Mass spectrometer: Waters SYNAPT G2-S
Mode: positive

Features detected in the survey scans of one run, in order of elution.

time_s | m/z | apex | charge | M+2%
939 | 185.078 | 2.9e2 | - | -
939 | 424.353 | 2.3e2 | - | -
939 | 352.211 | 2.2e2 | - | -
940 | 529.510 | 2.8e2 | - | -
940 | 338.339 | 2.8e2 | - | -
940 | 749.534 | 2.7e2 | - | -
940 | 593.432 | 2.5e2 | - | -
941 | 658.498 | 2.7e2 | - | -
941 | 446.126 | 2.4e2 | - | -
941 | 166.083 | 2.1e2 | - | -
942 | 278.096 | 4.0e2 | - | -
942 | 429.236 | 2.5e2 | - | -
942 | 618.339 | 2.1e2 | - | -
943 | 706.127 | 4.4e2 | - | -
943 | 335.334 | 3.6e2 | - | -
943 | 343.987 | 3.6e2 | - | -
943 | 361.068 | 3.1e2 | - | -
943 | 681.482 | 2.3e2 | - | -
944 | 781.135 | 5.0e2 | - | -
944 | 472.446 | 4.5e2 | - | -
944 | 539.155 | 4.4e2 | - | -
944 | 332.303 | 4.3e2 | - | -
944 | 540.152 | 2.9e2 | - | -
944 | 333.058 | 2.8e2 | - | -
944 | 297.141 | 2.3e2 | - | -
944 | 122.079 | 2.2e2 | - | -
944 | 277.114 | 2.2e2 | - | -
945 | 504.101 | 4.8e2 | - | -
945 | 707.118 | 4.1e2 | - | -
945 | 523.592 | 3.5e2 | - | -
945 | 403.093 | 3.4e2 | - | -
945 | 222.082 | 2.5e2 | - | -
945 | 344.109 | 2.5e2 | - | -
945 | 330.093 | 2.4e2 | - | -
946 | 171.146 | 4.7e2 | - | -
946 | 242.281 | 3.0e2 | - | -
946 | 371.060 | 2.9e2 | - | -
947 | 318.072 | 2.3e2 | - | -
947 | 505.096 | 2.3e2 | - | -
947 | 365.105 | 2.3e2 | - | -
947 | 223.061 | 2.2e2 | - | -
947 | 817.658 | 2.1e2 | - | -
948 | 180.099 | 2.8e2 | - | -
948 | 125.069 | 2.6e2 | - | -
948 | 413.259 | 2.1e2 | - | -
949 | 530.522 | 5.1e2 | - | -
949 | 305.040 | 4.7e2 | - | -
949 | 363.369 | 4.1e2 | - | -
949 | 460.477 | 3.4e2 | - | -
949 | 322.344 | 3.2e2 | - | -
949 | 144.100 | 2.8e2 | - | -
949 | 327.962 | 2.2e2 | - | -
949 | 332.949 | 2.1e2 | - | -
949 | 206.113 | 2.1e2 | - | -
950 | 275.105 | 4.8e2 | - | -
950 | 268.975 | 4.1e2 | - | -
950 | 502.492 | 3.6e2 | - | -
950 | 693.604 | 3.3e2 | - | -
950 | 289.065 | 3.2e2 | - | -
950 | 354.280 | 3.1e2 | - | -
950 | 420.235 | 2.6e2 | - | -
951 | 212.234 | 5.0e2 | - | -
951 | 299.106 | 4.7e2 | - | -
951 | 338.336 | 3.2e2 | - | -
951 | 333.048 | 2.7e2 | - | -
951 | 556.433 | 2.4e2 | - | -
951 | 165.113 | 2.4e2 | - | -
951 | 208.093 | 2.4e2 | - | -
951 | 360.332 | 2.2e2 | - | -
951 | 313.157 | 2.2e2 | - | -
951 | 543.559 | 2.1e2 | - | -
953 | 303.062 | 3.9e2 | - | -
953 | 781.145 | 3.8e2 | - | -
953 | 764.207 | 3.3e2 | - | -
953 | 526.424 | 3.3e2 | - | -
953 | 440.168 | 2.8e2 | - | -
954 | 528.509 | 3.6e2 | - | -
954 | 652.559 | 2.9e2 | - | -
955 | 800.245 | 2.9e2 | 3 | -
955 | 774.563 | 2.3e2 | - | -
956 | 489.053 | 2.7e2 | - | -
956 | 391.202 | 2.7e2 | - | -
956 | 614.476 | 2.5e2 | - | -
958 | 394.434 | 3.9e2 | - | -
958 | 677.575 | 2.5e2 | - | -
958 | 600.458 | 2.3e2 | - | -
959 | 209.170 | 3.6e2 | - | -
959 | 710.197 | 3.1e2 | - | -
959 | 376.096 | 2.4e2 | - | -
959 | 308.021 | 2.1e2 | - | -
960 | 324.982 | 3.1e2 | - | -
961 | 763.218 | 4.6e2 | - | -
961 | 195.183 | 2.3e2 | - | -
962 | 667.555 | 3.9e2 | - | -
962 | 800.616 | 2.3e2 | - | -
963 | 780.135 | 4.0e2 | - | -
964 | 659.470 | 3.2e2 | - | -
964 | 763.195 | 2.8e2 | - | -
964 | 523.592 | 2.5e2 | - | -
964 | 265.017 | 2.4e2 | - | -
966 | 792.668 | 4.1e2 | - | -
966 | 283.171 | 3.7e2 | - | -
966 | 708.114 | 3.0e2 | - | -
966 | 615.178 | 2.4e2 | - | -
968 | 395.161 | 3.3e2 | - | -
968 | 149.026 | 3.0e2 | - | -
969 | 765.511 | 3.0e2 | - | -
969 | 593.431 | 2.9e2 | - | -
969 | 185.078 | 2.8e2 | - | -
969 | 170.128 | 2.6e2 | - | -
969 | 404.090 | 2.6e2 | - | -
969 | 374.336 | 2.4e2 | - | -
969 | 843.672 | 2.4e2 | - | -
970 | 489.048 | 5.2e2 | - | -
970 | 355.362 | 4.2e2 | - | -
970 | 310.196 | 4.2e2 | - | -
970 | 297.141 | 3.4e2 | - | -
970 | 336.148 | 2.9e2 | - | -
970 | 343.010 | 2.9e2 | - | -
970 | 174.087 | 2.5e2 | - | -
970 | 135.078 | 2.2e2 | - | -
971 | 814.591 | 5.1e2 | - | -
971 | 703.528 | 4.9e2 | - | -
971 | 346.126 | 4.0e2 | - | -
971 | 519.130 | 3.9e2 | - | -
971 | 283.085 | 3.8e2 | - | -
971 | 346.342 | 3.5e2 | - | -
971 | 330.091 | 2.8e2 | - | -
971 | 431.081 | 2.4e2 | - | -
972 | 363.367 | 5.0e2 | - | -
972 | 351.109 | 3.5e2 | - | -
972 | 570.450 | 3.3e2 | - | -
972 | 681.491 | 2.9e2 | - | -
972 | 180.098 | 2.9e2 | - | -
972 | 242.281 | 2.7e2 | - | -
972 | 752.630 | 2.4e2 | - | -
972 | 689.202 | 2.2e2 | - | -
973 | 838.225 | 5.2e2 | - | -
973 | 305.039 | 4.1e2 | - | -
973 | 287.089 | 3.7e2 | - | -
973 | 302.099 | 3.6e2 | - | -
973 | 393.244 | 3.2e2 | - | -
973 | 335.134 | 2.5e2 | - | -
973 | 744.544 | 2.2e2 | - | -
974 | 667.578 | 5.4e2 | - | -
974 | 707.580 | 5.3e2 | - | -
974 | 335.336 | 4.9e2 | - | -
974 | 764.629 | 4.1e2 | 1 | -
974 | 391.206 | 3.3e2 | - | -
974 | 637.296 | 3.2e2 | - | -
974 | 154.084 | 3.1e2 | - | -
974 | 268.260 | 2.8e2 | - | -
974 | 729.538 | 2.7e2 | 1 | -
974 | 468.383 | 2.6e2 | - | -
974 | 778.644 | 2.4e2 | - | -
974 | 261.073 | 2.2e2 | - | -
975 | 288.083 | 5.5e2 | - | -
975 | 334.135 | 5.2e2 | - | -
975 | 278.097 | 4.7e2 | - | -
975 | 741.483 | 2.7e2 | - | -
975 | 726.010 | 2.4e2 | - | -
975 | 285.213 | 2.3e2 | - | -
975 | 637.959 | 2.3e2 | - | -
975 | 365.105 | 2.2e2 | - | -
976 | 500.474 | 3.8e2 | - | -
976 | 799.248 | 3.7e2 | - | -
976 | 837.238 | 3.3e2 | - | -
976 | 332.302 | 3.1e2 | - | -
976 | 520.131 | 2.9e2 | - | -
976 | 286.306 | 2.9e2 | - | -
976 | 618.339 | 2.4e2 | - | -
978 | 682.567 | 4.9e2 | - | -
978 | 333.054 | 3.8e2 | - | -
978 | 403.407 | 3.4e2 | - | -
978 | 208.095 | 3.4e2 | - | -
978 | 391.201 | 3.0e2 | - | -
978 | 136.060 | 2.9e2 | - | -
978 | 663.444 | 2.8e2 | - | -
978 | 374.373 | 2.6e2 | - | -
978 | 163.073 | 2.4e2 | - | -
978 | 361.122 | 2.4e2 | - | -
978 | 133.084 | 2.2e2 | - | -
978 | 213.111 | 2.2e2 | - | -
978 | 332.987 | 2.2e2 | - | -
978 | 651.133 | 2.1e2 | - | -
979 | 417.027 | 4.6e2 | - | -
979 | 306.302 | 4.0e2 | - | -
979 | 283.044 | 4.0e2 | - | -
979 | 360.331 | 3.7e2 | - | -
979 | 401.116 | 2.9e2 | - | -
979 | 332.054 | 2.3e2 | - | -
980 | 327.197 | 2.4e2 | - | -
980 | 387.127 | 2.3e2 | - | -
980 | 614.475 | 2.3e2 | - | -
980 | 223.060 | 2.2e2 | - | -
981 | 182.079 | 5.5e2 | - | -
981 | 240.229 | 5.2e2 | - | -
981 | 346.067 | 4.6e2 | - | -
981 | 230.137 | 3.9e2 | - | -
981 | 430.433 | 3.8e2 | - | -
